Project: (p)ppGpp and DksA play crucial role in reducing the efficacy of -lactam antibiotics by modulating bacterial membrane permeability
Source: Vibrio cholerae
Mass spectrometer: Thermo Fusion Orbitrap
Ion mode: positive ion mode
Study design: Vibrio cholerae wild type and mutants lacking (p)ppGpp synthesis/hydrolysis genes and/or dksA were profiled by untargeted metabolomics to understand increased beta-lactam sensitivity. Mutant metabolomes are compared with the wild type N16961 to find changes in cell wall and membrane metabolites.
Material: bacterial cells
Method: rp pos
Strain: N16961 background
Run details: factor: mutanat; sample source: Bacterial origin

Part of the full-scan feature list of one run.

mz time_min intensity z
250.103 4.86 2.8e4 -
271.033 4.86 2.0e4 -
474.118 4.86 1.4e4 -
171.102 4.86 7.2e3 -
256.160 4.86 6.8e3 -
430.089 4.86 5.2e3 -
211.133 4.86 4.8e3 -
237.184 4.86 4.8e3 -
185.042 4.86 4.7e3 -
156.066 4.86 4.2e3 -
162.991 4.89 3.0e4 -
187.071 4.89 1.8e4 -
175.090 4.89 1.5e4 -
304.187 4.89 1.1e4 -
464.131 4.89 5.2e3 -
173.154 4.89 4.8e3 -
129.066 4.89 4.1e3 -
139.050 4.89 4.1e3 -
217.105 4.92 2.6e4 -
195.123 4.92 1.3e4 -
275.124 4.92 7.8e3 -
280.994 4.92 7.6e3 -
86.105 4.92 5.6e3 -
153.053 4.92 4.6e3 -
173.081 4.92 4.0e3 -
497.116 4.95 3.2e4 -
169.050 4.95 2.1e4 -
183.102 4.95 9.2e3 -
161.981 4.95 7.0e3 -
348.160 4.95 6.2e3 -
150.006 4.95 5.0e3 -
242.220 4.95 4.0e3 -
516.663 4.97 3.1e4 -
198.985 4.97 2.1e4 -
269.212 4.97 1.4e4 -
247.129 4.97 1.3e4 -
237.123 4.97 7.1e3 -
131.070 4.97 6.0e3 -
81.053 4.97 4.4e3 -
100.084 4.97 4.3e3 -
250.201 4.97 3.8e3 -
185.006 4.97 3.8e3 -
332.182 5.03 3.7e4 -
121.008 5.03 2.9e4 -
333.185 5.03 1.9e4 -
167.107 5.03 1.4e4 -
521.335 5.03 1.4e4 -
165.127 5.03 5.9e3 -
206.067 5.03 4.2e3 -
456.046 5.06 2.2e4 -
304.187 5.06 2.0e4 -
273.242 5.06 1.2e4 -
313.214 5.06 6.6e3 -
115.039 5.06 6.5e3 -
224.067 5.06 4.9e3 -
146.081 5.06 4.8e3 -
137.030 5.06 4.4e3 -
119.070 5.06 3.4e3 -
546.241 5.09 2.3e4 -
139.075 5.09 2.1e4 -
159.102 5.09 6.9e3 -
155.070 5.09 5.4e3 -
86.060 5.12 7.2e3 -
196.003 5.12 3.6e3 -
193.029 5.15 4.5e3 -
201.112 5.15 4.5e3 -
175.111 5.15 4.0e3 -
199.095 5.15 3.9e3 -
159.113 5.15 3.9e3 -
792.081 5.15 3.8e3 -
164.136 5.15 3.8e3 -
393.298 5.15 3.3e3 -
137.046 5.18 2.5e4 -
203.164 5.18 5.5e3 -
253.253 5.18 5.2e3 -
239.095 5.18 4.5e3 -
263.249 5.18 4.5e3 -
315.155 5.21 6.2e3 -
112.076 5.21 4.4e3 -
258.170 5.24 2.4e4 -
810.133 5.24 2.0e4 -
432.026 5.24 9.9e3 -
251.201 5.24 4.3e3 -
168.008 5.24 4.2e3 -
153.034 5.27 2.4e4 -
384.599 5.27 2.2e4 -
141.091 5.27 1.3e4 -
387.607 5.27 1.3e4 -
774.207 5.27 1.2e4 -
754.201 5.27 1.2e4 -
377.604 5.27 1.2e4 -
405.570 5.27 1.1e4 -
608.669 5.27 6.6e3 -
832.115 5.27 4.7e3 -
221.084 5.27 3.8e3 -
162.991 5.30 3.3e4 -
161.012 5.30 9.3e3 -
183.101 5.30 8.1e3 -
345.043 5.30 6.4e3 -
442.301 5.30 5.8e3 -
390.112 5.30 5.4e3 -
128.107 5.30 5.2e3 -
173.079 5.30 4.4e3 -
167.013 5.33 2.7e4 -
169.047 5.33 1.6e4 -
129.055 5.33 6.3e3 -
449.122 5.33 4.9e3 -
206.067 5.33 4.2e3 -
141.066 5.33 4.0e3 -
194.147 5.33 3.5e3 -
153.052 5.36 1.6e4 -
340.088 5.36 4.7e3 -
332.218 5.39 1.1e4 -
430.089 5.39 5.1e3 -
357.067 5.39 4.2e3 -
162.991 5.42 2.8e4 -
181.084 5.42 6.5e3 -
88.991 5.42 4.4e3 -
195.123 5.45 8.4e3 -
171.101 5.45 7.6e3 -
332.280 5.45 5.0e3 -
594.158 5.45 4.3e3 -
229.180 5.45 4.3e3 -
320.288 5.45 3.5e3 -
404.127 5.48 9.6e3 -
72.081 5.48 4.1e3 -
225.185 5.51 5.8e3 -
100.084 5.51 4.5e3 -
119.070 5.51 3.9e3 -
111.055 5.51 3.9e3 -
145.086 5.51 3.9e3 -
175.112 5.51 3.8e3 -
239.149 5.54 3.2e4 -
249.157 5.54 2.4e4 -
560.069 5.54 2.4e4 2
750.210 5.54 2.3e4 -
571.061 5.54 7.8e3 -
217.107 5.54 7.7e3 -
476.188 5.57 2.7e4 -
348.177 5.57 1.5e4 -
772.192 5.57 6.1e3 -
172.141 5.57 5.5e3 -
239.076 5.57 3.8e3 -
293.288 5.57 3.2e3 -
165.091 5.60 2.1e4 -
474.292 5.60 1.3e4 -
227.164 5.60 5.0e3 -
391.109 5.60 4.7e3 -
171.101 5.60 4.7e3 -
225.148 5.60 3.8e3 -
122.068 5.60 3.4e3 -
255.172 5.63 9.1e3 -
222.149 5.63 6.3e3 -
129.055 5.63 5.9e3 -
201.112 5.63 4.6e3 -
231.043 5.66 2.1e4 -
253.025 5.66 7.5e3 -
149.081 5.66 5.9e3 -
211.206 5.66 5.8e3 -
250.903 5.66 4.4e3 -
122.089 5.66 3.5e3 -
159.113 5.66 3.2e3 -
362.192 5.69 3.4e4 -
196.004 5.69 1.7e4 -
113.019 5.69 5.0e3 -
237.185 5.69 4.5e3 -
257.211 5.69 3.9e3 -
431.086 5.72 6.2e3 -
115.039 5.72 5.3e3 -
241.205 5.72 4.9e3 -
281.248 5.72 4.7e3 -
449.121 5.72 4.7e3 -
153.007 5.72 4.6e3 -
215.201 5.72 4.6e3 -
195.100 5.72 3.5e3 -
792.081 5.75 3.3e4 1
397.046 5.75 2.8e4 -
171.063 5.75 1.4e4 -
185.081 5.75 1.1e4 -
814.063 5.75 7.6e3 -
608.669 5.75 5.8e3 -
171.101 5.75 5.7e3 -
205.122 5.75 4.8e3 -
187.071 5.75 4.1e3 -
81.017 5.75 4.1e3 -
251.201 5.75 3.9e3 -
267.196 5.75 3.7e3 -
243.196 5.75 3.5e3 -
128.115 5.75 3.4e3 -
407.535 5.78 6.8e3 -
256.093 5.78 5.8e3 -
357.067 5.78 4.8e3 -
234.946 5.78 3.9e3 -
129.066 5.78 3.9e3 -
162.991 5.80 3.2e4 -
300.192 5.80 1.3e4 -
165.139 5.80 6.9e3 -
110.105 5.80 5.2e3 -
392.288 5.80 5.2e3 -
520.139 5.80 4.5e3 -
